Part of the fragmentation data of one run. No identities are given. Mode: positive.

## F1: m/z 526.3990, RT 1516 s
up to 10%: 493.298, 373.298, 523.290, 321.132, 107.085, 97.105, 343.125
10 to 30%: 327.211, 524.342, 227.215, 359.288, 271.225, 511.398, 95.079, 319.239, 109.112, 301.150
over 30%: 509.373, 355.270, 526.394, 356.268, 510.387

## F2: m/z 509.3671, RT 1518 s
10 to 30%: 307.248, 310.173, 495.358, 430.312, 372.278, 93.070, 478.307, 452.098, 475.199, 293.208, 303.127, 129.074, 116.060, 344.126, 316.064, 260.248, 288.164
over 30%: 306.241, 301.145, 507.342, 509.365, 327.233

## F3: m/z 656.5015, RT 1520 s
up to 10%: 640.485, 331.251, 349.250, 291.207, 273.206, 389.284, 157.131, 367.295, 337.281, 407.309, 332.248, 641.491, 343.134, 483.359, 623.401, 95.080, 117.097, 411.354, 654.498, 350.264
10 to 30%: 639.472
over 30%: 656.501

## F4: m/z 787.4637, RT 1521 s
up to 10%: 423.310, 307.240, 397.340, 382.246, 321.253, 379.789, 399.223, 577.235, 398.207, 343.147, 383.211, 603.548, 652.411, 349.225, 455.317, 487.260, 358.238, 489.232, 537.534, 120.047, 773.389
over 30%: 787.471

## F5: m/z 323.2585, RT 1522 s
10 to 30%: 321.252, 299.154, 275.164, 308.263, 96.043, 304.194, 91.046, 151.111, 321.096, 259.197, 305.309, 266.171, 268.219, 201.121, 300.029, 271.150
over 30%: 307.258, 265.250, 111.080, 105.061, 107.086, 305.200

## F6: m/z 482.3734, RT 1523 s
10 to 30%: 109.103, 359.283, 480.334, 95.081, 271.229, 341.284, 284.197, 429.311, 411.337, 228.207, 315.264, 437.368, 447.345, 291.236, 108.041, 282.214, 373.190, 464.259
over 30%: 465.341, 227.201, 283.165, 466.348

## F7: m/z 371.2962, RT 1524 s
up to 10%: 355.293, 369.395, 289.212, 286.202, 339.273, 356.303, 96.038, 109.099, 369.256, 119.086, 326.207, 95.082, 307.243, 275.228, 352.244, 91.057, 160.913, 283.322, 297.240, 324.310
10 to 30%: 107.088
over 30%: 371.292

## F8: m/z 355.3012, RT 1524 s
10 to 30%: 337.302, 117.977, 338.284, 339.225, 114.032, 319.194, 156.115, 118.074, 276.123, 282.201, 311.120, 100.070, 283.274, 117.080, 114.104, 254.190, 129.062, 272.181
over 30%: 353.250, 296.239, 105.067, 321.265

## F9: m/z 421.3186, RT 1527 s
up to 10%: 365.313, 403.246, 95.082
10 to 30%: 421.322, 369.246, 341.253, 419.298, 107.088, 407.350, 388.252, 323.247, 278.216, 279.111, 295.219, 342.274, 367.307
over 30%: 371.292, 285.190, 387.264, 359.272, 366.305, 339.269

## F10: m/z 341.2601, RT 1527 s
up to 10%: 301.251, 284.199, 107.087, 299.181, 325.234, 339.168, 299.273, 116.072, 324.244, 326.256, 109.100, 296.172, 105.062, 286.257, 129.060
10 to 30%: 301.134, 95.081, 307.250, 302.146
over 30%: 282.219, 341.264, 283.222

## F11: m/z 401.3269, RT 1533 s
up to 10%: 327.229, 296.233, 283.319, 295.352, 347.292, 311.324
10 to 30%: 295.226, 277.219, 365.311
over 30%: 399.277

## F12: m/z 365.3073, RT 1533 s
10 to 30%: 105.074, 288.194, 321.175, 125.061, 267.098
over 30%: 349.294, 363.263, 277.204, 331.263, 350.136, 302.087, 151.098, 295.237, 350.322, 289.246, 273.172, 95.082, 107.073, 103.052, 109.103, 329.300, 346.314

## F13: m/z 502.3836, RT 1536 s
up to 10%: 292.232, 335.253, 315.180, 271.156, 133.095, 461.273, 485.529, 327.244, 336.269, 467.346
10 to 30%: 360.212, 486.353
over 30%: 359.210, 485.353, 291.234

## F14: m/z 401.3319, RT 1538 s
up to 10%: 105.068, 121.064, 117.068, 384.313, 113.097, 279.244, 323.255, 141.087, 343.193, 95.044, 259.182, 269.186, 347.179, 123.074
10 to 30%: 296.235, 347.306, 278.213, 366.316
over 30%: 277.215, 295.231, 399.276, 365.308

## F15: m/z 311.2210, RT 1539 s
up to 10%: 295.240, 107.054, 266.171, 277.164, 98.049, 296.228, 309.220, 293.247, 267.192, 277.266, 110.071, 275.251, 294.211, 275.172, 270.296, 309.052, 271.003, 252.115, 250.298, 102.104, 97.019
over 30%: 311.225

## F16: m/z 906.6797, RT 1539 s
over 30%: 424.312, 423.305, 891.658, 299.251, 352.149, 341.287, 408.301, 509.285, 311.129, 510.391, 417.210, 350.255, 432.863, 863.435, 892.685, 544.379, 301.294, 367.290, 226.768, 292.244, 439.216, 349.270

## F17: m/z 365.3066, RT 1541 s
up to 10%: 263.136, 103.041, 120.086, 125.073
10 to 30%: 363.271, 305.252, 350.297, 277.226, 278.215, 315.280, 302.193, 111.111, 118.063, 307.313, 347.293, 348.225, 169.104, 321.282, 110.055
over 30%: 349.298, 105.079, 295.235

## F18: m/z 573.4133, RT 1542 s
10 to 30%: 149.026, 109.101, 431.383, 370.243, 384.323, 399.263, 372.218, 537.336, 327.287, 455.221, 537.472, 95.075, 293.210
over 30%: 571.366, 510.382, 528.401, 511.386, 291.233, 529.421, 297.248, 289.142, 447.268

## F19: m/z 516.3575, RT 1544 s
up to 10%: 110.063, 335.252, 131.088, 335.187, 299.259, 265.146, 165.106, 120.052
10 to 30%: 291.235, 343.266, 353.197, 309.176, 465.297, 500.321, 355.289, 271.211, 327.181, 367.339
over 30%: 373.187, 516.351, 374.188, 103.038

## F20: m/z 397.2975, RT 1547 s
over 30%: 395.340, 361.308, 91.051, 111.069, 292.233, 381.306, 291.201, 363.212, 364.244, 115.038, 325.166, 255.148, 277.335, 312.225, 359.214, 97.057, 110.059, 335.256, 101.054, 285.032, 379.138, 107.082

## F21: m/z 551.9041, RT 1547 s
10 to 30%: 531.383, 293.289, 353.252, 303.143, 490.337, 301.254, 287.131, 302.280, 319.244, 337.345, 411.404, 349.303, 497.364, 299.254, 109.040, 123.091
over 30%: 550.382, 311.288, 532.369, 549.458, 465.252, 343.123

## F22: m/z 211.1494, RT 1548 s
up to 10%: 96.964, 100.104, 116.059, 170.062, 166.054
10 to 30%: 99.087, 126.044, 97.971, 169.192
over 30%: 98.061, 115.051, 94.057, 96.047

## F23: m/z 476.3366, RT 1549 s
up to 10%: 121.095, 123.114, 97.065, 288.237, 474.292, 91.053, 107.096, 111.108, 95.085, 459.311, 311.118, 425.335, 135.113, 441.281, 131.083, 119.080
10 to 30%: 287.238, 306.250, 105.069, 109.089, 269.215
over 30%: 305.247

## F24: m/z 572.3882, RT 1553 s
up to 10%: 289.156, 570.393, 529.390, 519.335, 572.394, 374.287, 457.370, 569.323, 403.226, 357.269, 107.082, 291.225, 365.229, 369.258
10 to 30%: 356.269, 373.281
over 30%: 355.264

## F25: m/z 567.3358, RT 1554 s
up to 10%: 413.321, 565.445, 564.417, 565.347, 327.117, 281.241, 414.339, 267.111, 371.228, 343.091, 115.085, 299.191, 423.287, 319.204, 465.372, 517.422, 99.047, 415.342, 295.192, 480.381, 513.445
over 30%: 567.337

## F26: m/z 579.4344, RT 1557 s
10 to 30%: 407.298, 291.207, 577.370, 357.272, 339.295, 302.169, 351.271, 283.293, 441.284, 369.231, 102.086, 436.247, 576.361, 267.065, 393.259, 425.357, 111.078, 279.137, 352.245
over 30%: 301.144, 577.486, 311.127

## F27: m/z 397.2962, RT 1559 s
10 to 30%: 95.082, 319.255, 363.195, 271.139, 370.114, 311.140
over 30%: 395.333, 381.308, 340.269, 322.254, 121.072, 323.242, 357.272, 345.283, 363.299, 382.278, 379.271, 291.242, 98.094, 362.324, 312.260, 356.281

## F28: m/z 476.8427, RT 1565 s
10 to 30%: 425.283, 341.262, 431.176, 349.280, 459.307, 421.401, 474.274, 327.246, 414.395, 462.225, 305.277, 367.308, 459.101, 107.092, 110.054
over 30%: 311.133, 319.227, 429.291, 423.328, 434.335, 105.091, 433.349

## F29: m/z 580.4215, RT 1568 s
10 to 30%: 311.120, 578.552, 271.198, 577.525, 580.421, 133.071, 339.284, 99.082, 326.280, 503.330, 289.239, 353.210, 529.380, 123.080, 331.197, 375.231, 519.332, 283.191, 295.234
over 30%: 301.141, 284.200, 578.350

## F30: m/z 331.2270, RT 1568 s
up to 10%: 295.344, 329.189, 287.242, 107.080, 111.137, 316.072, 149.135, 135.082, 296.270, 301.166, 286.132, 120.084, 299.157, 315.173, 252.128, 105.051, 95.083, 125.119, 90.997
10 to 30%: 312.292, 313.233
over 30%: 331.225

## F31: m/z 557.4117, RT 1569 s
over 30%: 555.489, 331.214, 133.084, 371.238, 372.229, 541.362, 335.264, 539.397, 555.314, 311.139, 538.403, 384.284, 301.148, 423.312, 331.319, 353.226, 503.321, 477.207, 309.217, 352.241, 485.359, 542.348

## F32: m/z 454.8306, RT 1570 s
up to 10%: 271.156, 103.055, 121.061, 411.359, 436.341, 452.406, 439.233, 107.077
10 to 30%: 441.323, 291.234
over 30%: 315.182

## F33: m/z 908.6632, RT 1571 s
10 to 30%: 398.178, 553.593, 308.162, 413.308
over 30%: 551.534, 423.307, 645.345, 109.085, 311.126, 633.209, 327.293, 519.240, 646.268, 894.622, 341.283, 545.346, 493.322, 602.296, 467.386, 611.327, 642.305, 521.043

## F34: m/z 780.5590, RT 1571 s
up to 10%: 591.535, 764.513, 499.269, 307.062, 746.526, 335.266, 387.121, 334.305, 550.212, 133.082, 111.091, 413.277, 472.278, 94.861, 329.092, 437.240, 292.219, 503.271, 431.386, 517.312
10 to 30%: 763.565
over 30%: 780.549

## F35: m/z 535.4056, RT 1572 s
10 to 30%: 517.402, 311.133, 498.358, 397.271, 91.049, 314.240, 501.332, 331.214, 321.238, 523.387, 299.084, 355.287, 300.270, 115.079, 127.057, 294.048, 268.157
over 30%: 533.361, 357.299, 327.097, 497.372, 291.219

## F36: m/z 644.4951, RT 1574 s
up to 10%: 341.197, 611.399, 627.490, 371.246, 415.247, 328.212, 343.272, 461.289, 339.168, 441.289, 416.259, 490.298, 401.291, 551.299, 283.178, 437.330, 315.226
10 to 30%: 460.295, 642.409, 311.125
over 30%: 459.283, 644.498

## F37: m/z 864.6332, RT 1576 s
over 30%: 848.631, 851.593, 847.628, 354.237, 423.283, 843.180, 849.591, 532.397, 266.148, 408.202, 347.137, 453.295, 401.161, 416.068, 515.279, 552.077, 553.238, 284.204, 302.251, 301.121, 309.147, 405.228

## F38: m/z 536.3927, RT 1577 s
over 30%: 533.343, 327.105, 117.085, 291.213, 533.460, 315.159, 534.325, 133.093, 353.217, 501.274, 476.257, 309.184, 402.132, 385.251, 499.360, 97.061, 107.087, 492.428, 297.115, 504.361, 387.161, 407.308

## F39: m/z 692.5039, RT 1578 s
up to 10%: 331.257, 690.413, 689.529, 311.132, 397.255, 535.326, 315.155, 503.345, 552.503, 541.407, 677.449, 284.166, 489.327, 327.108
10 to 30%: 690.540, 676.490, 121.064, 119.081, 349.272, 261.222
over 30%: 692.500, 675.468

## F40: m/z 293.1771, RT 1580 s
up to 10%: 117.968, 111.035, 122.036, 291.251, 150.030, 110.062, 94.036, 155.099
10 to 30%: 93.036
over 30%: 149.029, 121.031

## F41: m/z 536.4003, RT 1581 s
over 30%: 327.116, 533.472, 329.130, 311.115, 534.378, 310.214, 517.341, 353.227, 485.331, 292.238, 475.334, 107.088, 115.077, 286.245, 302.225, 465.337, 352.175, 504.329, 309.193, 471.283, 499.341, 110.078

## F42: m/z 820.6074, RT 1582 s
up to 10%: 311.127, 424.309, 301.281, 807.620, 309.200, 604.526, 321.242, 356.238, 305.213, 437.308, 302.266, 273.120, 337.187, 474.228, 265.188, 311.940, 391.271
10 to 30%: 804.572, 803.623, 805.604
over 30%: 820.602, 423.309

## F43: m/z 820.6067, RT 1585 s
up to 10%: 805.596, 301.278, 635.375, 807.567, 716.515, 133.096, 584.432, 611.223, 311.139, 637.365, 603.549, 321.186, 475.362, 604.560, 523.256, 342.182, 541.234, 552.373
10 to 30%: 804.584, 803.568, 423.318
over 30%: 820.601

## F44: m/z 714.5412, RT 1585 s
up to 10%: 698.512, 423.320, 291.224, 389.294, 447.331, 712.461, 424.306, 699.464, 711.427, 575.519, 448.334, 399.258, 712.646, 309.224, 700.501, 273.226, 426.220, 345.140
10 to 30%: 697.513, 523.494, 331.259
over 30%: 714.543

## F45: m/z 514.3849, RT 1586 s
over 30%: 512.373, 327.201, 291.205, 111.102, 119.084, 355.282, 377.333, 511.332, 498.370, 91.050, 133.094, 301.150, 310.229, 335.246, 323.147, 349.277, 434.398, 403.284, 282.140, 443.367, 512.555, 115.105

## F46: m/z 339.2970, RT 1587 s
10 to 30%: 149.031, 305.261, 279.144, 301.717, 319.111, 95.080, 109.106, 121.101
over 30%: 282.230, 321.296, 293.273, 268.187, 264.202, 276.245, 98.994, 337.246, 295.312, 299.171, 286.228, 105.055, 281.194, 145.106

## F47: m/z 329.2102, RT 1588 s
10 to 30%: 143.076, 270.192, 327.224, 276.217, 117.069, 292.266, 95.085, 124.118, 267.209, 301.199, 137.158, 105.066, 313.205, 106.069, 303.257, 128.064, 147.070, 265.055, 145.098, 99.003, 327.379
over 30%: 269.200

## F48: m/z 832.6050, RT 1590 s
10 to 30%: 424.322, 397.236, 423.301, 818.593, 352.894, 443.268, 400.355, 338.256, 537.474, 133.094, 272.142, 540.262, 579.515, 291.202, 298.097, 543.360, 313.261, 421.322, 536.306, 568.400
over 30%: 101.058, 817.598

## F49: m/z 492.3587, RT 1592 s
10 to 30%: 295.203, 109.103
over 30%: 490.308, 454.331, 313.216, 453.312, 413.329, 490.418, 397.251, 439.353, 449.387, 96.043, 415.252, 325.264, 408.308, 371.212, 393.219, 354.227, 349.221, 406.330, 111.104, 269.293

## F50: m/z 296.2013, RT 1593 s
up to 10%: 268.200, 269.202, 106.078, 168.076, 109.094, 294.351, 127.067, 279.208, 98.984, 129.074, 117.067, 130.101, 270.216, 107.078, 131.075, 267.950, 143.085
over 30%: 296.204

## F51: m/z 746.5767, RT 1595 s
10 to 30%: 411.366, 452.311, 423.314, 549.332, 607.544, 109.105, 343.210, 309.207, 417.320, 743.582, 273.148, 389.215, 521.402, 315.301, 379.241, 710.536, 459.279
over 30%: 729.529, 744.498, 547.351, 743.415, 730.532

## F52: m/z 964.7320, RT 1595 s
over 30%: 964.720, 313.181, 949.670, 441.272, 523.297, 412.288, 367.240, 555.348, 584.375, 782.594, 431.164, 582.434, 410.058, 467.357, 518.140, 342.283, 409.292, 337.239, 395.240, 950.658, 340.168, 405.282

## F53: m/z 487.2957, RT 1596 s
10 to 30%: 451.291, 466.434, 410.274, 428.235, 341.269, 394.226, 321.249, 396.238, 277.271, 453.289, 467.438, 105.071, 429.274, 470.288, 95.080, 298.261, 130.066, 415.351, 271.219, 448.353
over 30%: 469.294, 485.325

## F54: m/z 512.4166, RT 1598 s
up to 10%: 349.258, 133.096, 369.283, 301.139, 495.384, 310.209, 292.233, 495.256, 111.084, 408.228, 465.412, 105.078, 470.327, 497.394, 117.095, 315.306, 367.283
10 to 30%: 328.205, 510.323, 510.561, 283.171
over 30%: 327.206

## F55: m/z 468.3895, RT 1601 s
up to 10%: 389.297, 410.308, 423.378, 291.193, 411.315, 109.100, 299.261, 451.360, 466.312, 108.046, 331.230, 414.319, 452.448, 133.077, 425.353, 123.084, 375.292, 452.338
10 to 30%: 417.298, 284.184, 466.429
over 30%: 283.176

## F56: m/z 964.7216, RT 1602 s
10 to 30%: 407.319, 949.661, 117.089, 551.361, 368.419, 480.128, 368.271, 363.331, 508.403, 425.309, 563.208, 583.479, 436.323, 683.507, 350.246, 545.169, 621.258, 700.517, 831.819
over 30%: 964.719, 948.677, 343.127

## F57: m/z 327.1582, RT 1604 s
10 to 30%: 105.065, 267.267, 294.265, 308.162, 109.123, 307.241, 294.129, 278.037, 115.048, 250.954, 293.949, 310.155, 287.169, 288.200, 275.029, 325.229, 281.173, 308.288
over 30%: 268.207, 293.250, 311.230, 282.279

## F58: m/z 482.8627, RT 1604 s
10 to 30%: 315.293, 447.350, 361.246, 480.351, 439.390, 343.119, 431.312, 409.325, 449.341, 445.336, 314.269, 374.293, 464.349, 133.091, 275.209, 153.163, 317.211
over 30%: 283.174, 466.420, 465.383, 481.339, 467.403

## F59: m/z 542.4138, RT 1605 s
10 to 30%: 508.372, 392.252, 111.058, 356.288, 272.167, 487.325, 291.078
over 30%: 542.411, 524.397, 398.332, 514.424, 525.394, 507.378, 341.169, 355.249, 290.177, 366.248, 540.305, 397.330, 416.380, 101.057, 400.370

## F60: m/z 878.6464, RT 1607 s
over 30%: 423.319, 424.283, 863.644, 795.448, 521.518, 363.205, 302.165, 311.217, 710.510, 526.916, 650.479, 863.405, 483.294, 349.294, 845.646, 485.392, 808.043, 299.266, 414.326, 796.467, 462.081, 702.345

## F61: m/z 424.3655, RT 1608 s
10 to 30%: 365.184, 133.094, 271.184, 309.130, 353.221, 364.306, 408.228, 365.338, 217.946, 290.107, 277.175, 370.295, 117.039, 280.233, 282.140, 408.333, 355.261, 390.029, 406.295
over 30%: 407.348, 422.386, 380.391

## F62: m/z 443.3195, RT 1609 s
10 to 30%: 423.340, 410.290, 267.118, 417.224, 118.086, 171.138, 383.302, 160.120, 349.317, 407.308, 411.258, 266.139, 347.329
over 30%: 327.243, 441.310, 427.305, 268.214, 309.210, 109.095, 313.222, 105.074, 391.244

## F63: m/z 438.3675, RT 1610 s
up to 10%: 331.303, 420.360, 405.345, 399.047, 133.083, 269.189, 393.329, 288.330, 421.501, 347.308, 91.056, 287.242, 401.314, 357.257, 300.215, 396.934
10 to 30%: 299.215, 422.341, 284.955, 436.375, 301.133
over 30%: 421.360

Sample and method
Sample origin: Micromonospora craterilacus
MS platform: micrOTOF-Q II
Preparation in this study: Cultivation in A1 liquid medium, ethyl acetate extraction, LC-MS on micrOTOF-Q II.
Sample: material: culture extract; extract: ethyl acetate; medium: A1 liquid medium
Dataset: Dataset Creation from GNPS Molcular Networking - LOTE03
